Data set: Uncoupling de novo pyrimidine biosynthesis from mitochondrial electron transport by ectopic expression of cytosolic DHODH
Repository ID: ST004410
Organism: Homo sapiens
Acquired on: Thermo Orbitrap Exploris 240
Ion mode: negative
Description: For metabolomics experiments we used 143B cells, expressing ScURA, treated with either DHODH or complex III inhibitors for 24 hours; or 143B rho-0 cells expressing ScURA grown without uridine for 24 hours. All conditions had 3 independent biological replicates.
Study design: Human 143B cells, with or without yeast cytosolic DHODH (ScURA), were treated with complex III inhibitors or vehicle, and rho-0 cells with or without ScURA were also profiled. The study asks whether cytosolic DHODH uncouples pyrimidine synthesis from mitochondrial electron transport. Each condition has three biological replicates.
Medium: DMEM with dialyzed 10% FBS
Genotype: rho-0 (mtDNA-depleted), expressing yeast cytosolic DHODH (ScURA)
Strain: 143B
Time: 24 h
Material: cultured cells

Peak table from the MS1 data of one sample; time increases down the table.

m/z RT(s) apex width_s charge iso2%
340.881 921 1.5e5 11 - -
90.971 921 1.0e5 6 - -
380.851 922 4.0e5 34 - -
85.030 922 2.7e5 7 - -
393.863 922 2.1e5 9 - -
674.726 922 2.0e5 20 - -
506.832 922 1.7e5 13 - -
348.868 922 1.3e5 8 - -
513.800 923 3.7e5 5 - -
470.841 923 2.7e5 25 - -
324.885 923 2.7e5 31 - -
574.769 923 2.6e5 19 - -
426.849 923 2.1e5 8 - -
374.849 923 1.6e5 12 - -
536.813 924 2.3e5 22 - -
407.835 924 2.2e5 22 - -
404.832 924 1.9e5 12 - -
399.848 924 1.4e5 13 - -
401.850 925 3.9e5 16 - -
342.895 925 3.2e5 24 - -
488.801 925 2.2e5 14 - -
494.786 925 1.4e5 9 - -
427.832 925 1.4e5 15 - -
486.799 926 2.1e5 14 - -
435.818 926 1.7e5 16 - -
236.931 927 6.7e5 54 - -
256.240 927 1.4e5 8 - -
674.749 927 1.1e5 13 - -
590.743 928 1.8e5 13 - -
389.841 928 1.6e5 7 - -
258.913 929 7.7e5 43 - -
446.823 929 4.5e5 7 - -
157.087 929 1.9e5 31 - -
60.987 930 5.5e5 13 - -
502.789 930 1.6e5 8 - -
60.982 931 2.4e5 6 - -
89.043 931 1.8e5 9 - -
234.936 931 1.2e5 17 - -
156.946 931 1.0e6 29 - -
60.991 931 6.1e5 12 - -
115.040 931 3.3e5 16 - -
115.076 931 1.1e5 14 - -
60.996 932 5.0e5 13 - -
438.848 932 3.9e5 15 - -
358.869 932 1.7e5 26 - -
470.806 932 1.6e5 9 - -
614.812 932 1.4e5 7 - -
314.880 932 1.4e5 12 - -
274.887 933 6.9e5 29 - -
61.000 933 5.4e5 7 - -
598.743 934 1.7e5 10 - -
415.822 935 2.6e5 17 - -
165.041 935 1.4e5 14 - -
199.000 936 1.5e5 18 - -
60.986 937 4.8e5 17 - -
582.769 937 1.7e5 25 - -
285.271 937 1.4e5 12 - -
61.000 938 4.7e5 13 - -
61.006 939 2.4e5 14 - -
478.771 939 9.9e4 7 - -
340.858 940 2.7e5 42 - -
636.794 940 1.6e5 21 - -
249.885 940 1.4e5 26 - -
162.982 940 1.4e5 13 - -
454.822 941 3.8e5 18 - -
396.825 941 2.4e5 20 - -
424.853 941 1.2e5 6 - -
122.968 943 9.1e5 4 - -
140.978 943 5.6e5 4 - -
226.863 943 4.3e5 37 - -
144.975 943 3.9e5 6 - -
432.815 943 2.2e5 4 - -
68.996 943 1.9e5 21 - -
84.009 943 1.6e5 11 - -
78.959 944 5.0e5 14 - -
416.866 945 5.2e5 40 - -
478.840 945 1.8e5 31 - -
212.913 946 6.6e5 44 - -
87.009 946 2.8e5 20 - -
290.861 946 1.6e5 17 - -
61.000 946 5.1e5 5 - -
218.921 946 3.5e5 50 - -
166.994 946 1.6e5 22 - -
143.108 946 1.3e5 27 - -
185.155 947 1.8e5 30 - -
82.030 947 1.1e5 19 - -
226.864 949 4.0e5 4 - -
630.786 949 3.4e5 26 - -
652.768 949 2.8e5 8 - -
410.858 950 3.8e5 32 - -
297.244 950 2.4e5 67 - -
199.134 950 1.7e5 45 - -
213.186 951 1.5e5 10 - -
432.840 952 4.8e5 30 - -
424.852 952 1.7e5 7 - -
448.814 952 1.5e5 6 - -
131.071 952 1.5e5 9 - -
61.000 953 5.4e5 7 - -
614.812 953 2.3e5 52 - -
128.997 954 2.1e5 21 - -
